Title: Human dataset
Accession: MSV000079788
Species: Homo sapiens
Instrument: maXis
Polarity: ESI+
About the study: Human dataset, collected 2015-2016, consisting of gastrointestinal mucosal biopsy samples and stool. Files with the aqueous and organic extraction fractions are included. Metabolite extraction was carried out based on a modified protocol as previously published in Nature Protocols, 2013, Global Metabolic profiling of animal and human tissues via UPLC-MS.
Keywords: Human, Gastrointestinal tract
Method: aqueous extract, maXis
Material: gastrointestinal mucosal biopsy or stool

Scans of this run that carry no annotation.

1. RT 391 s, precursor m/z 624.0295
331.953 Th, 2
351.959 Th, 2
393.969 Th, 3
413.975 Th, 3
415.973 Th, 2
455.987 Th, 2
457.982 Th, 1
475.991 Th, 4
477.989 Th, 6
540.005 Th, 13
541.008 Th, 2
558.013 Th, 4
622.028 Th, 100
624.032 Th, 2

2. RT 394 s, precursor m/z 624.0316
289.942 Th, 1
331.953 Th, 2
351.961 Th, 1
393.969 Th, 3
395.966 Th, 1
413.977 Th, 3
415.972 Th, 2
455.986 Th, 3
457.984 Th, 1
475.992 Th, 4
477.989 Th, 7
540.005 Th, 12
541.007 Th, 2
558.013 Th, 5
559.018 Th, 1
622.028 Th, 100
624.033 Th, 3

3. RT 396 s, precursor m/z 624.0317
269.935 Th, 1
289.943 Th, 1
331.955 Th, 1
351.959 Th, 2
393.970 Th, 3
413.975 Th, 2
415.971 Th, 2
455.988 Th, 3
457.983 Th, 1
475.992 Th, 4
477.989 Th, 6
540.006 Th, 12
541.009 Th, 2
558.018 Th, 6
622.029 Th, 100
624.033 Th, 3

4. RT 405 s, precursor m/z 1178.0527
102.055 Th, 37
120.080 Th, 63
129.103 Th, 100
197.127 Th, 45
215.136 Th, 59
216.100 Th, 34
217.079 Th, 34
227.102 Th, 32
259.106 Th, 47
288.127 Th, 41
403.161 Th, 34
665.048 Th, 34
712.318 Th, 38
716.441 Th, 41
772.973 Th, 41
824.018 Th, 39
889.022 Th, 46
889.529 Th, 76
939.568 Th, 37
940.045 Th, 35
996.567 Th, 47
997.071 Th, 63
1039.101 Th, 41
1047.099 Th, 43
1047.608 Th, 40
1048.101 Th, 55
1048.619 Th, 41
1104.144 Th, 49

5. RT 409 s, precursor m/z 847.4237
110.072 Th, 46
120.080 Th, 100
129.102 Th, 98
130.097 Th, 28
136.078 Th, 50
137.081 Th, 29
159.094 Th, 49
183.149 Th, 27
185.087 Th, 38
201.094 Th, 36
212.105 Th, 41
213.160 Th, 30
227.176 Th, 27
229.095 Th, 36
244.114 Th, 31
251.145 Th, 27
253.169 Th, 28
286.139 Th, 43
311.186 Th, 27
373.165 Th, 27
423.187 Th, 29
444.270 Th, 27
483.242 Th, 30
549.263 Th, 28
559.297 Th, 32
682.351 Th, 31
812.440 Th, 27
812.766 Th, 42

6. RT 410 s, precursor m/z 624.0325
289.943 Th, 1
311.948 Th, 1
331.954 Th, 2
351.960 Th, 2
393.971 Th, 4
413.975 Th, 3
415.971 Th, 2
455.988 Th, 3
475.992 Th, 4
477.987 Th, 6
478.984 Th, 1
540.006 Th, 13
541.005 Th, 2
558.014 Th, 4
622.029 Th, 100
624.035 Th, 3

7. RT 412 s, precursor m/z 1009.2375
120.081 Th, 100
121.084 Th, 28
129.101 Th, 97
181.060 Th, 23
187.070 Th, 27
215.138 Th, 22
216.096 Th, 38
242.150 Th, 24
249.123 Th, 21
259.105 Th, 51
260.109 Th, 21
277.117 Th, 39
469.230 Th, 23
477.236 Th, 24
630.414 Th, 24
716.439 Th, 60
716.946 Th, 31
773.481 Th, 30
823.508 Th, 61
824.005 Th, 50
824.508 Th, 27
840.383 Th, 30
889.036 Th, 31
889.534 Th, 24
890.029 Th, 22
940.054 Th, 27
954.463 Th, 31
996.566 Th, 37

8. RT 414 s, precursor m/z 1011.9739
102.056 Th, 41
120.079 Th, 100
129.102 Th, 58
187.074 Th, 25
198.088 Th, 21
207.097 Th, 20
216.097 Th, 45
233.057 Th, 19
240.131 Th, 24
259.104 Th, 33
277.118 Th, 22
287.099 Th, 22
541.262 Th, 29
564.261 Th, 21
564.288 Th, 21
574.371 Th, 21
622.027 Th, 25
716.438 Th, 35
716.942 Th, 39
717.439 Th, 22
805.420 Th, 27
823.512 Th, 32
824.020 Th, 42
824.514 Th, 32
840.395 Th, 43
889.028 Th, 20
889.540 Th, 24
989.063 Th, 21

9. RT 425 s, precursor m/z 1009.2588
102.055 Th, 23
104.053 Th, 28
120.080 Th, 100
129.102 Th, 64
173.126 Th, 25
187.142 Th, 28
199.073 Th, 24
201.116 Th, 24
215.135 Th, 23
216.099 Th, 39
231.112 Th, 24
233.090 Th, 21
242.150 Th, 40
259.108 Th, 43
277.118 Th, 25
562.335 Th, 20
564.279 Th, 21
620.698 Th, 25
630.922 Th, 27
716.434 Th, 29
716.946 Th, 28
773.966 Th, 24
823.502 Th, 33
823.996 Th, 31
841.381 Th, 24
889.036 Th, 35
889.518 Th, 41
996.586 Th, 20

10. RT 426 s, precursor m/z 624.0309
269.935 Th, 1
289.942 Th, 1
331.954 Th, 2
351.960 Th, 2
393.969 Th, 5
413.977 Th, 2
415.971 Th, 3
455.985 Th, 3
457.983 Th, 1
475.992 Th, 4
477.990 Th, 6
540.006 Th, 14
541.006 Th, 2
558.015 Th, 4
622.029 Th, 100
624.031 Th, 2

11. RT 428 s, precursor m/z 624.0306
269.935 Th, 1
289.943 Th, 2
331.952 Th, 2
351.958 Th, 1
393.969 Th, 3
413.977 Th, 3
415.971 Th, 2
455.986 Th, 3
457.983 Th, 1
475.992 Th, 3
477.989 Th, 6
540.006 Th, 12
541.007 Th, 2
558.016 Th, 5
622.029 Th, 100
624.030 Th, 3

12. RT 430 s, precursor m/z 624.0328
289.942 Th, 1
331.954 Th, 2
351.959 Th, 2
393.968 Th, 3
413.977 Th, 2
415.971 Th, 2
455.987 Th, 3
457.980 Th, 1
475.991 Th, 4
477.989 Th, 5
540.005 Th, 13
541.008 Th, 3
558.015 Th, 4
622.029 Th, 100
624.031 Th, 3

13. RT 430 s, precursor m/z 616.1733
152.891 Th, 6
157.114 Th, 5
174.080 Th, 8
207.088 Th, 6
251.904 Th, 6
281.074 Th, 6
306.928 Th, 6
311.941 Th, 6
315.752 Th, 6
317.895 Th, 6
400.841 Th, 6
421.956 Th, 6
448.955 Th, 6
469.947 Th, 6
507.980 Th, 6
511.876 Th, 6
512.962 Th, 6
515.142 Th, 6
535.388 Th, 6
540.004 Th, 9
544.127 Th, 6
545.823 Th, 7
557.162 Th, 41
558.164 Th, 23
577.047 Th, 9
599.531 Th, 8
614.169 Th, 7
616.175 Th, 100

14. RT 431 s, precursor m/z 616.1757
129.105 Th, 4
131.083 Th, 4
136.076 Th, 4
176.119 Th, 5
197.079 Th, 5
227.186 Th, 4
240.084 Th, 4
318.833 Th, 4
335.163 Th, 7
353.730 Th, 5
366.384 Th, 4
371.817 Th, 5
374.328 Th, 6
378.451 Th, 4
460.477 Th, 4
471.220 Th, 4
507.433 Th, 4
510.127 Th, 4
521.767 Th, 5
529.524 Th, 4
543.148 Th, 8
555.163 Th, 6
557.162 Th, 62
558.174 Th, 18
559.167 Th, 8
578.362 Th, 4
614.181 Th, 10
616.173 Th, 100

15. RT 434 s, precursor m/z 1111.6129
120.079 Th, 74
129.067 Th, 31
129.103 Th, 34
136.076 Th, 36
187.074 Th, 40
187.140 Th, 29
199.072 Th, 42
205.103 Th, 30
215.139 Th, 32
216.101 Th, 38
226.080 Th, 36
229.087 Th, 30
235.111 Th, 33
244.094 Th, 100
246.107 Th, 38
250.117 Th, 29
260.105 Th, 70
293.123 Th, 29
296.099 Th, 29
357.145 Th, 68
406.156 Th, 31
470.228 Th, 58
622.027 Th, 36
646.814 Th, 29
816.448 Th, 34
830.370 Th, 29
836.358 Th, 30
1032.550 Th, 34

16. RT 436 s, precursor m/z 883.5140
104.053 Th, 17
110.072 Th, 28
120.080 Th, 100
129.101 Th, 49
173.130 Th, 41
181.060 Th, 25
186.122 Th, 16
187.071 Th, 17
197.130 Th, 26
199.070 Th, 21
201.124 Th, 22
207.112 Th, 18
216.098 Th, 27
226.116 Th, 16
244.090 Th, 18
249.123 Th, 26
316.107 Th, 16
391.162 Th, 22
470.233 Th, 17
544.285 Th, 16
564.275 Th, 16
630.425 Th, 18
694.507 Th, 18
699.072 Th, 22
716.929 Th, 20
822.402 Th, 17
823.498 Th, 30
841.385 Th, 16

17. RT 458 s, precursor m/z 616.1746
110.072 Th, 9
160.051 Th, 11
192.074 Th, 9
225.892 Th, 10
233.080 Th, 9
263.904 Th, 9
309.916 Th, 9
323.853 Th, 9
325.154 Th, 9
331.914 Th, 9
367.032 Th, 9
385.878 Th, 11
426.921 Th, 9
437.742 Th, 9
441.376 Th, 9
447.877 Th, 10
457.944 Th, 10
477.910 Th, 15
485.037 Th, 9
490.959 Th, 9
496.389 Th, 14
509.870 Th, 9
535.439 Th, 9
557.156 Th, 36
558.160 Th, 29
606.588 Th, 10
614.179 Th, 22
616.173 Th, 100

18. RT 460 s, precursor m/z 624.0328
269.936 Th, 1
287.948 Th, 1
289.940 Th, 1
329.957 Th, 1
331.954 Th, 2
351.960 Th, 1
393.971 Th, 4
413.976 Th, 2
415.973 Th, 2
455.988 Th, 3
475.991 Th, 3
477.987 Th, 5
540.005 Th, 14
541.010 Th, 2
558.015 Th, 5
622.029 Th, 100
624.030 Th, 3

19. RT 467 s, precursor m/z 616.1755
133.091 Th, 10
161.004 Th, 11
219.086 Th, 11
226.956 Th, 10
269.946 Th, 12
284.871 Th, 11
314.947 Th, 11
329.992 Th, 10
338.205 Th, 10
357.983 Th, 11
373.954 Th, 10
392.880 Th, 10
394.875 Th, 11
448.395 Th, 12
475.998 Th, 11
477.045 Th, 10
479.870 Th, 10
486.985 Th, 12
491.965 Th, 11
499.157 Th, 19
500.348 Th, 10
539.983 Th, 13
554.159 Th, 13
555.174 Th, 11
557.158 Th, 37
558.169 Th, 35
609.376 Th, 18
616.173 Th, 100

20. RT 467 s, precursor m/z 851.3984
102.051 Th, 15
120.079 Th, 18
126.058 Th, 12
129.065 Th, 12
129.098 Th, 17
136.078 Th, 21
143.114 Th, 16
159.091 Th, 17
178.092 Th, 13
198.088 Th, 15
252.134 Th, 12
268.101 Th, 12
288.137 Th, 14
372.168 Th, 12
376.192 Th, 12
410.018 Th, 13
418.170 Th, 12
437.191 Th, 100
438.198 Th, 24
479.242 Th, 12
480.234 Th, 13
480.546 Th, 12
500.299 Th, 13
617.291 Th, 12
652.399 Th, 14
705.957 Th, 12
758.504 Th, 12
848.518 Th, 13

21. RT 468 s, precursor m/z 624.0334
287.947 Th, 1
289.944 Th, 1
331.952 Th, 1
351.960 Th, 1
393.972 Th, 3
395.969 Th, 1
413.976 Th, 2
415.973 Th, 2
455.987 Th, 3
457.981 Th, 1
475.993 Th, 3
477.989 Th, 5
540.006 Th, 12
541.010 Th, 1
558.017 Th, 4
622.029 Th, 100
624.034 Th, 2

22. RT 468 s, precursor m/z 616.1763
73.969 Th, 7
143.896 Th, 7
155.092 Th, 7
183.031 Th, 8
188.915 Th, 7
199.172 Th, 8
224.951 Th, 7
288.936 Th, 8
386.833 Th, 9
390.395 Th, 7
407.459 Th, 7
419.878 Th, 7
435.476 Th, 9
437.663 Th, 8
439.151 Th, 6
440.833 Th, 8
443.449 Th, 6
511.193 Th, 7
528.192 Th, 8
546.888 Th, 7
557.159 Th, 39
557.504 Th, 6
558.169 Th, 7
559.176 Th, 8
570.930 Th, 7
590.332 Th, 9
602.161 Th, 7
616.172 Th, 100

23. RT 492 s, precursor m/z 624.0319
331.955 Th, 2
351.962 Th, 2
393.971 Th, 4
413.978 Th, 2
415.971 Th, 2
455.983 Th, 3
457.982 Th, 1
475.993 Th, 3
477.990 Th, 4
540.004 Th, 11
541.010 Th, 2
558.015 Th, 4
622.029 Th, 100
624.033 Th, 2

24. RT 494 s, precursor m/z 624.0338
289.941 Th, 1
331.953 Th, 2
351.962 Th, 1
393.973 Th, 3
413.977 Th, 2
415.972 Th, 2
455.987 Th, 3
457.979 Th, 1
475.993 Th, 3
477.988 Th, 5
540.005 Th, 12
541.005 Th, 2
558.014 Th, 4
622.029 Th, 100
624.032 Th, 3

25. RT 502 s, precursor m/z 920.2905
120.079 Th, 39
129.102 Th, 100
136.076 Th, 50
137.077 Th, 26
183.153 Th, 55
204.132 Th, 28
211.144 Th, 23
240.133 Th, 36
242.184 Th, 21
244.092 Th, 22
276.135 Th, 22
278.117 Th, 47
284.200 Th, 22
286.142 Th, 21
287.129 Th, 22
313.192 Th, 41
314.113 Th, 25
326.167 Th, 65
448.241 Th, 26
472.229 Th, 30
478.183 Th, 21
494.237 Th, 24
581.646 Th, 20
609.331 Th, 28
626.846 Th, 20
631.344 Th, 20
794.411 Th, 32
798.172 Th, 21

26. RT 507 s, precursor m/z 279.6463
95.083 Th, 14
104.106 Th, 14
112.012 Th, 7
112.990 Th, 25
118.918 Th, 24
125.000 Th, 12
126.001 Th, 7
135.921 Th, 17
136.931 Th, 31
154.941 Th, 17
159.048 Th, 9
162.946 Th, 31
163.020 Th, 13
166.064 Th, 13
173.923 Th, 11
178.967 Th, 8
180.959 Th, 32
181.030 Th, 10
184.073 Th, 100
187.070 Th, 7
192.911 Th, 8
192.957 Th, 13
195.905 Th, 10
198.971 Th, 9
226.078 Th, 8
230.995 Th, 8
236.989 Th, 11
240.032 Th, 9

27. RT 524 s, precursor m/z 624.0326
331.954 Th, 2
393.971 Th, 3
413.977 Th, 2
415.973 Th, 2
455.985 Th, 3
475.991 Th, 3
477.988 Th, 7
478.990 Th, 1
540.006 Th, 12
541.004 Th, 2
558.015 Th, 4
622.029 Th, 100
624.030 Th, 3

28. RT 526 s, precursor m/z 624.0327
274.929 Th, 1
331.953 Th, 2
351.960 Th, 1
393.970 Th, 3
413.976 Th, 2
415.973 Th, 2
455.988 Th, 3
475.994 Th, 2
477.988 Th, 5
540.005 Th, 13
541.005 Th, 2
558.015 Th, 5
622.029 Th, 100
624.034 Th, 2

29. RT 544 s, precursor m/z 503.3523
119.082 Th, 11
179.964 Th, 14
220.954 Th, 10
222.098 Th, 12
230.940 Th, 16
258.859 Th, 11
282.023 Th, 11
286.078 Th, 10
295.899 Th, 12
308.957 Th, 14
308.992 Th, 14
309.958 Th, 10
311.046 Th, 10
311.165 Th, 12
330.151 Th, 10
332.143 Th, 11
340.280 Th, 11
341.250 Th, 11
361.148 Th, 10
365.294 Th, 11
379.021 Th, 16
395.176 Th, 11
397.018 Th, 14
411.034 Th, 12
423.142 Th, 11
424.002 Th, 10
459.239 Th, 10
503.353 Th, 100

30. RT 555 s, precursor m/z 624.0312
269.937 Th, 1
289.942 Th, 1
331.955 Th, 1
351.960 Th, 1
393.969 Th, 3
413.975 Th, 2
415.972 Th, 2
455.987 Th, 2
475.993 Th, 3
477.990 Th, 6
540.005 Th, 13
541.008 Th, 1
558.017 Th, 5
622.029 Th, 100
624.032 Th, 3
